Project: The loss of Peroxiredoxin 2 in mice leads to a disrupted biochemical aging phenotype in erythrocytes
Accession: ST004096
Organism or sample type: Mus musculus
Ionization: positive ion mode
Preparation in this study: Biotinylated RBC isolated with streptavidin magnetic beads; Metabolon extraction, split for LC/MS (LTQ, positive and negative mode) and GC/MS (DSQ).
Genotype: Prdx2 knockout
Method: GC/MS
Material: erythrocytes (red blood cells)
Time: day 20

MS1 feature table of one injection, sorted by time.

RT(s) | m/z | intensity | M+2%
320 | 115.0 | 8.1e4 | -
320 | 63.9 | 6.6e4 | -
322 | 206.6 | 1.1e5 | -
322 | 146.0 | 7.5e4 | -
322 | 86.2 | 6.6e4 | -
323 | 188.3 | 3.1e5 | -
323 | 144.2 | 1.8e5 | -
323 | 187.1 | 8.2e4 | -
323 | 202.3 | 8.0e4 | -
323 | 209.3 | 7.1e4 | -
324 | 242.2 | 1.6e5 | -
324 | 195.2 | 8.1e4 | -
324 | 355.2 | 1.1e5 | -
325 | 220.3 | 1.8e5 | -
325 | 190.2 | 1.0e5 | -
325 | 132.1 | 9.7e4 | -
325 | 276.1 | 8.1e4 | -
325 | 143.4 | 6.9e4 | -
325 | 146.2 | 2.4e5 | -
325 | 148.1 | 2.3e5 | -
325 | 116.1 | 2.2e5 | -
325 | 189.1 | 2.2e5 | -
325 | 133.1 | 2.2e5 | -
325 | 131.0 | 2.0e5 | -
325 | 168.1 | 2.0e5 | -
325 | 159.1 | 2.0e5 | -
325 | 193.1 | 1.9e5 | -
325 | 224.2 | 1.7e5 | -
325 | 261.3 | 1.6e5 | -
325 | 149.1 | 1.4e5 | -
325 | 145.1 | 1.3e5 | -
325 | 155.1 | 1.3e5 | -
325 | 144.2 | 1.2e5 | -
325 | 171.3 | 1.1e5 | -
325 | 150.2 | 9.3e4 | -
325 | 160.0 | 7.5e4 | -
325 | 167.4 | 7.4e4 | -
325 | 251.2 | 7.2e4 | -
326 | 219.3 | 2.1e5 | -
326 | 100.1 | 2.0e5 | -
326 | 252.1 | 1.9e5 | 12
326 | 206.1 | 1.8e5 | -
326 | 192.2 | 1.8e5 | -
326 | 59.1 | 1.7e5 | -
326 | 131.2 | 1.5e5 | -
326 | 245.2 | 1.4e5 | -
326 | 76.1 | 1.4e5 | -
326 | 130.3 | 1.3e5 | -
326 | 152.0 | 1.2e5 | -
326 | 174.1 | 1.2e5 | -
326 | 246.2 | 1.2e5 | -
326 | 149.9 | 1.1e5 | -
326 | 340.2 | 9.3e4 | -
326 | 158.1 | 8.3e4 | -
326 | 190.6 | 7.9e4 | -
326 | 177.0 | 7.7e4 | -
326 | 298.1 | 7.7e4 | -
326 | 115.1 | 7.6e4 | -
326 | 211.2 | 7.2e4 | -
326 | 121.2 | 7.0e4 | -
326 | 173.2 | 7.0e4 | -
326 | 218.2 | 6.5e4 | -
326 | 129.5 | 6.5e4 | -
326 | 119.1 | 7.3e4 | -
326 | 188.2 | 1.3e5 | -
326 | 170.3 | 8.4e4 | -
327 | 267.2 | 8.8e4 | -
327 | 99.1 | 1.2e5 | -
327 | 206.3 | 8.3e4 | -
327 | 69.1 | 1.7e5 | -
327 | 127.2 | 7.9e4 | -
327 | 56.1 | 2.0e5 | -
327 | 125.6 | 1.5e5 | -
327 | 84.1 | 1.5e5 | -
328 | 70.1 | 1.6e5 | -
328 | 71.1 | 2.0e5 | -
328 | 86.1 | 1.9e5 | -
328 | 146.7 | 1.8e5 | -
328 | 57.2 | 7.2e4 | -
328 | 128.2 | 9.0e4 | -
328 | 100.1 | 8.4e4 | -
329 | 211.1 | 1.7e5 | -
329 | 282.2 | 8.4e4 | -
329 | 198.2 | 1.1e5 | -
329 | 280.7 | 6.6e4 | -
330 | 281.2 | 2.4e5 | -
330 | 206.3 | 1.0e5 | -
330 | 130.9 | 1.1e5 | -
330 | 71.8 | 8.7e4 | -
331 | 267.1 | 9.4e4 | -
331 | 120.0 | 8.2e4 | -
332 | 114.1 | 1.5e5 | -
332 | 84.1 | 1.3e5 | -
332 | 145.9 | 1.0e5 | -
333 | 86.2 | 1.1e5 | -
333 | 392.2 | 1.9e5 | 22
333 | 393.0 | 7.0e4 | -
333 | 126.0 | 6.5e4 | -
333 | 96.1 | 7.5e4 | -
334 | 278.9 | 8.4e4 | -
